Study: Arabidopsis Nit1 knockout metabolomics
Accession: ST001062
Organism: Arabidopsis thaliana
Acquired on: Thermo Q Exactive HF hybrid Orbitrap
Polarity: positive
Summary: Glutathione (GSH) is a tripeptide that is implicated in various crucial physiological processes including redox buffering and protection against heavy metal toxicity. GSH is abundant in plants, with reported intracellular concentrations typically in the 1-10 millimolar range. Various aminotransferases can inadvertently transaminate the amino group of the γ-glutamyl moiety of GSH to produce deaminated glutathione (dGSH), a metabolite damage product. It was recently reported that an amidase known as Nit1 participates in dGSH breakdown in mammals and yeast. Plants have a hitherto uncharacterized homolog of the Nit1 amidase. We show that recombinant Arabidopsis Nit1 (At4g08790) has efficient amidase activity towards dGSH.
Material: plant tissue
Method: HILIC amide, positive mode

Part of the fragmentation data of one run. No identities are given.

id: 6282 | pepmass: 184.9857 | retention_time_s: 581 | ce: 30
# peak_mz|I(rel)
179.9805|2
167.0820|4
161.9696|18
149.0712|4
139.9881|6
133.9749|6
132.9669|12
126.0033|27
124.9999|40
117.9798|65
116.9719|20
115.9645|11
114.9564|13
105.1104|2
87.0998|100
86.0967|2
61.0844|15
60.0810|10
//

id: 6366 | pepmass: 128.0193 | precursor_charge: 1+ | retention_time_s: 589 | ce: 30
# peak_mz|I(rel)
101.3408|100
92.2226|91
66.6578|80
52.9116|81
//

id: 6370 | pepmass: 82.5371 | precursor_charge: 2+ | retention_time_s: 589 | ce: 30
# peak_mz|I(rel)
100.0246|7
80.0344|24
71.5298|9
71.0292|100
62.0241|6
//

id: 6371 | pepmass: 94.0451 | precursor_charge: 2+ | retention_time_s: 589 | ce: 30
# peak_mz|I(rel)
100.0243|3
80.0344|24
71.5297|13
71.0292|100
62.0240|5
//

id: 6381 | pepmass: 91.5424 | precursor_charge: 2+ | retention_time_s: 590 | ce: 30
# peak_mz|I(rel)
150.7328|97
132.5786|96
121.5040|100
76.0560|96
73.4246|97
//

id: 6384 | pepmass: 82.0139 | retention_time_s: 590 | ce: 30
# peak_mz|I(rel)
82.0138|3
80.0344|26
71.0292|100
62.0240|6
//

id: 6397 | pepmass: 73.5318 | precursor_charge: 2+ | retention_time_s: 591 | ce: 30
# peak_mz|I(rel)
118.0349|7
100.0244|16
82.0139|4
80.0344|19
77.0084|2
71.5297|8
71.0292|100
68.5265|2
62.0240|6
59.5214|8
//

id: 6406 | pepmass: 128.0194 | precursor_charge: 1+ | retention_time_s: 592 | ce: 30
# peak_mz|I(rel)
101.2317|98
82.6496|94
53.4359|100
//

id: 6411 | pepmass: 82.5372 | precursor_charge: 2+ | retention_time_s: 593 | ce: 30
# peak_mz|I(rel)
137.1103|2
100.0241|3
80.5349|4
80.0343|26
71.5298|12
71.0292|100
62.0241|3
//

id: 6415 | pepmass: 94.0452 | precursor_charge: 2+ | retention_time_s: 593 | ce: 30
# peak_mz|I(rel)
100.0244|2
80.0344|21
71.5299|13
71.0292|100
62.0240|6
//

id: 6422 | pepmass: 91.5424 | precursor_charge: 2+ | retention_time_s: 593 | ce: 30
# peak_mz|I(rel)
163.6721|96
121.6413|92
96.4514|85
95.6785|89
68.9390|100
54.3789|80
54.1052|82
52.2903|89
//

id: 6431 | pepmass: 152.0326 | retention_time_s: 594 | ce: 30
# peak_mz|I(rel)
147.0311|19
146.0299|3
129.0205|100
128.0193|18
119.0360|9
118.0351|2
111.0097|17
110.0089|3
106.0041|10
105.0033|4
101.0253|28
100.0245|8
87.9934|10
86.9928|4
83.0145|12
82.0139|4
69.9830|7
68.9824|3
//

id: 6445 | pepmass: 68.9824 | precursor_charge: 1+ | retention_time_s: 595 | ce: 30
# peak_mz|I(rel)
69.1373|6
69.0448|100
//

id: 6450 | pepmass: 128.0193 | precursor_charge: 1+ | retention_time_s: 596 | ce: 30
# peak_mz|I(rel)
106.8528|100
64.8130|76
64.2382|83
58.5142|89
58.2955|77
55.8900|88
54.7338|91
51.7921|86
//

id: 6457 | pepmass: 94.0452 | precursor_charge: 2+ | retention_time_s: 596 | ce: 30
# peak_mz|I(rel)
185.8455|3
161.3345|3
154.4140|3
107.2235|3
83.3530|3
80.5347|3
80.0344|25
71.5298|6
71.0292|100
//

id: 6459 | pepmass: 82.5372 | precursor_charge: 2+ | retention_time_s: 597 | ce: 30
# peak_mz|I(rel)
118.0349|3
100.0245|9
80.0345|27
71.5299|9
71.0292|100
62.0241|7
//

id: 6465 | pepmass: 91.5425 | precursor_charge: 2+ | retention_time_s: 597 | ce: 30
# peak_mz|I(rel)
132.7418|88
80.7565|92
52.0188|100
//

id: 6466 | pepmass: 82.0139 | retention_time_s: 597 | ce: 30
# peak_mz|I(rel)
82.0136|3
80.0344|29
71.0292|100
62.0240|6
//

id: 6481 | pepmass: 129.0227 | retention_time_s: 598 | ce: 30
# peak_mz|I(rel)
112.1121|100
84.0809|27
72.0809|7
58.0655|14
//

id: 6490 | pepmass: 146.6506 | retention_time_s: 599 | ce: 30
# peak_mz|I(rel)
129.1383|10
112.1123|27
73.0842|6
72.0808|100
//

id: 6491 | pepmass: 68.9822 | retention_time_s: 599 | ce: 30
# peak_mz|I(rel)
55.3825|91
52.7974|100
50.1460|90
//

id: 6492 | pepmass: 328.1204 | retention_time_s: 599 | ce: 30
# peak_mz|I(rel)
328.1193|3
214.1402|100
//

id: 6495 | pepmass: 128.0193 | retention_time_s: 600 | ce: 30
# peak_mz|I(rel)
81.9761|100
70.8827|93
54.9178|91
//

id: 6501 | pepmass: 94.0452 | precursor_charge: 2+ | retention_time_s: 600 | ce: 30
# peak_mz|I(rel)
151.8010|4
100.0245|6
82.5372|6
80.0344|41
73.1947|4
71.5296|5
71.0292|100
66.1763|3
64.0808|3
62.0240|4
55.7057|3
//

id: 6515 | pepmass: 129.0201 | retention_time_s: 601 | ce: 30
# peak_mz|I(rel)
112.1122|100
84.0809|26
72.0809|6
58.0655|13
//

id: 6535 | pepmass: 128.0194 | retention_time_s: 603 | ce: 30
# peak_mz|I(rel)
109.8895|76
98.8691|87
82.0647|100
//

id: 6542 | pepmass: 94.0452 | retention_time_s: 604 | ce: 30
# peak_mz|I(rel)
85.0296|21
81.8991|20
71.0291|100
52.9109|21
//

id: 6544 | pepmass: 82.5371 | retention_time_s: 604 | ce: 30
# peak_mz|I(rel)
80.0344|37
71.0292|100
56.0499|11
55.0546|8
//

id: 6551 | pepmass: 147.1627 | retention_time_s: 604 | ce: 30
# peak_mz|I(rel)
130.1428|29
113.1155|48
85.0840|3
75.0914|5
73.0842|99
72.0809|100
70.9340|3
58.0654|5
//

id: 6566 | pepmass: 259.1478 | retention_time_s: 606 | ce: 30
# peak_mz|I(rel)
235.9736|100
226.6111|23
217.6002|41
126.8435|20
102.8162|19
//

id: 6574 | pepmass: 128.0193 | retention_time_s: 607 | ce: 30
# peak_mz|I(rel)
118.6614|46
110.0597|42
82.0653|100
78.7090|39
66.7318|43
62.3443|40
//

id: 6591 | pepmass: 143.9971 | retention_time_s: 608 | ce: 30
# peak_mz|I(rel)
137.0793|19
86.3507|16
84.9598|100
84.0566|23
60.5256|17
52.6271|17
50.3080|19
//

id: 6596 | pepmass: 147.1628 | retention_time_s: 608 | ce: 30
# peak_mz|I(rel)
130.1423|19
113.1156|40
112.1120|4
73.0842|94
72.0809|100
59.0689|4
58.0656|5
//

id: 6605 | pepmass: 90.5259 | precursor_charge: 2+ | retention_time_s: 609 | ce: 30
# peak_mz|I(rel)
167.0196|21
130.9066|20
104.6820|22
76.5153|27
67.5099|23
60.1802|16
56.9652|100
//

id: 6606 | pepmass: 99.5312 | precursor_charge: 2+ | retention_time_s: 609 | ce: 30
# peak_mz|I(rel)
82.0650|15
69.0337|69
58.0291|100
//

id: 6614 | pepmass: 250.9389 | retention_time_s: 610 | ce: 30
# peak_mz|I(rel)
232.9282|35
214.7328|100
151.8562|24
141.6967|25
120.2403|23
105.4356|23
65.3435|24
55.9023|22
//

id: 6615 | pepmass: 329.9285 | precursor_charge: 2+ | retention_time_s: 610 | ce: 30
# peak_mz|I(rel)
463.2384|5
270.2276|5
268.9437|6
251.9419|10
250.9385|100
233.9309|11
232.9283|97
214.9178|12
212.9462|54
204.9327|8
186.9223|6
103.9633|5
93.3466|5
84.5049|5
58.0956|6
//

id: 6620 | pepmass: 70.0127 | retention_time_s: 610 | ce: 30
# peak_mz|I(rel)
67.5100|36
58.5049|9
56.9651|100
//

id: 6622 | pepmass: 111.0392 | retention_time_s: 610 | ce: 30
# peak_mz|I(rel)
106.0041|100
101.0251|79
72.9836|52
70.0655|60
//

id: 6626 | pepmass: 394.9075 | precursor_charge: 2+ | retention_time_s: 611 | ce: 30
# peak_mz|I(rel)
409.8652|14
384.8737|16
366.8636|60
351.4188|12
250.9382|98
232.9278|100
220.3631|14
211.5097|14
196.3609|12
91.8162|12
91.5932|12
79.1702|15
66.9829|12
58.8818|14
//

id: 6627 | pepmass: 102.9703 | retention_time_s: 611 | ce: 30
# peak_mz|I(rel)
84.9598|100
57.0066|13
56.9650|27
//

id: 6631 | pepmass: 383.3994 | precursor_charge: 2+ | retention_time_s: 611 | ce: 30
# peak_mz|I(rel)
738.9467|18
355.7773|19
232.9283|21
214.9012|100
191.9998|16
153.1707|15
116.8291|15
107.9817|15
103.6203|14
97.0284|22
93.8751|16
86.7875|16
69.6570|15
67.6286|15
//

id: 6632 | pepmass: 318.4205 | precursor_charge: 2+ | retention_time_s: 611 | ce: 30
# peak_mz|I(rel)
518.0717|6
372.8138|6
354.8969|22
336.8865|28
264.8054|5
250.9396|8
232.9283|6
224.9393|100
206.9292|91
188.9199|24
178.9345|7
167.9785|5
165.0249|5
160.9232|10
143.1151|5
131.7695|5
117.7180|6
112.3384|6
76.6711|5
72.6147|6
//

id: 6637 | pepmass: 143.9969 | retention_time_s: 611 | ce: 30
# peak_mz|I(rel)
124.8574|51
110.3680|48
93.2655|47
87.8118|43
86.1998|41
84.9598|100
77.9636|45
//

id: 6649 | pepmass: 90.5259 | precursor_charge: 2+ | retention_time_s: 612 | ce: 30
# peak_mz|I(rel)
173.7258|14
121.9051|14
75.3254|14
67.5102|20
67.2597|14
65.6931|12
56.9652|100
//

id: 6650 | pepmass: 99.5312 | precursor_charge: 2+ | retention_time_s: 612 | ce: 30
# peak_mz|I(rel)
69.0337|65
58.0290|100
//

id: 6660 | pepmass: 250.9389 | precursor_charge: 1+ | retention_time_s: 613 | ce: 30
# peak_mz|I(rel)
232.9288|100
212.9036|58
148.1235|62
102.1336|57
//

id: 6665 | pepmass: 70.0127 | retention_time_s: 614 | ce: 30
# peak_mz|I(rel)
67.5100|37
58.5049|7
56.9651|100
//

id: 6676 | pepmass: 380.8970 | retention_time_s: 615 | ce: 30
# peak_mz|I(rel)
367.5591|100
366.1931|95
204.8758|96
198.3972|95
93.4589|86
//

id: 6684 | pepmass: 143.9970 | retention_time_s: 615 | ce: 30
# peak_mz|I(rel)
88.2848|66
84.9598|100
84.5115|69
66.0550|59
50.9530|62
//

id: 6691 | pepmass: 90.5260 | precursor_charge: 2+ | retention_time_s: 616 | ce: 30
# peak_mz|I(rel)
94.3278|22
85.3247|20
79.0180|20
76.5152|32
67.5100|41
56.9651|100
//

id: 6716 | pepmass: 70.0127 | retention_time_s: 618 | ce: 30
# peak_mz|I(rel)
67.5100|34
58.5049|6
56.9651|100
//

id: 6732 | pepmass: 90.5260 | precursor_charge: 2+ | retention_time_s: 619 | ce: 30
# peak_mz|I(rel)
99.0942|12
97.2331|11
76.5153|19
72.0809|77
67.5098|14
65.2625|11
56.9651|100
53.1977|11
53.1068|12
51.4163|12
//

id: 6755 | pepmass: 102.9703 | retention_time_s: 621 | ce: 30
# peak_mz|I(rel)
84.9595|100
59.4204|23
52.4672|24
//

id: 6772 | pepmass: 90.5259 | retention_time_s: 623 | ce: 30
# peak_mz|I(rel)
72.0809|100
67.5104|19
59.6617|15
56.9653|32
//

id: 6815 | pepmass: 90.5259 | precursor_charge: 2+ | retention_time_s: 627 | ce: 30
# peak_mz|I(rel)
173.9865|14
168.7777|14
111.6268|15
76.2414|16
72.0807|100
67.5099|13
56.9650|16
//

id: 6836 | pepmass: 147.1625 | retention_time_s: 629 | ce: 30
# peak_mz|I(rel)
130.1431|22
123.9650|5
113.1157|44
112.1126|3
85.0845|4
76.0949|3
75.0919|3
73.0842|94
72.0809|100
59.0686|4
58.0653|4
//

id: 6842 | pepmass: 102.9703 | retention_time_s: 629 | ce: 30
# peak_mz|I(rel)
84.9595|100
59.9975|94
//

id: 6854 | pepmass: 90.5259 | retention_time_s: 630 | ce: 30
# peak_mz|I(rel)
72.0807|100
//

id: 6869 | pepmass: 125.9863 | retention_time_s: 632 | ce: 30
# peak_mz|I(rel)
102.9705|13
84.9598|100
//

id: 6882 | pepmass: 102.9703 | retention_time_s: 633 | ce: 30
# peak_mz|I(rel)
67.2823|100
57.0531|100
54.1609|98
52.3291|97
//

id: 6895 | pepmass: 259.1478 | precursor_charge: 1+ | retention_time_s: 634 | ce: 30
# peak_mz|I(rel)
246.5782|44
217.3111|100
180.4440|46
151.4953|42
129.4727|40
84.9598|73
78.9044|46
75.3604|43
61.1009|39
51.5550|43
//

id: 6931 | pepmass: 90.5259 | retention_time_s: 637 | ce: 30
# peak_mz|I(rel)
79.0182|12
73.0484|14
72.0807|100
62.0236|12
//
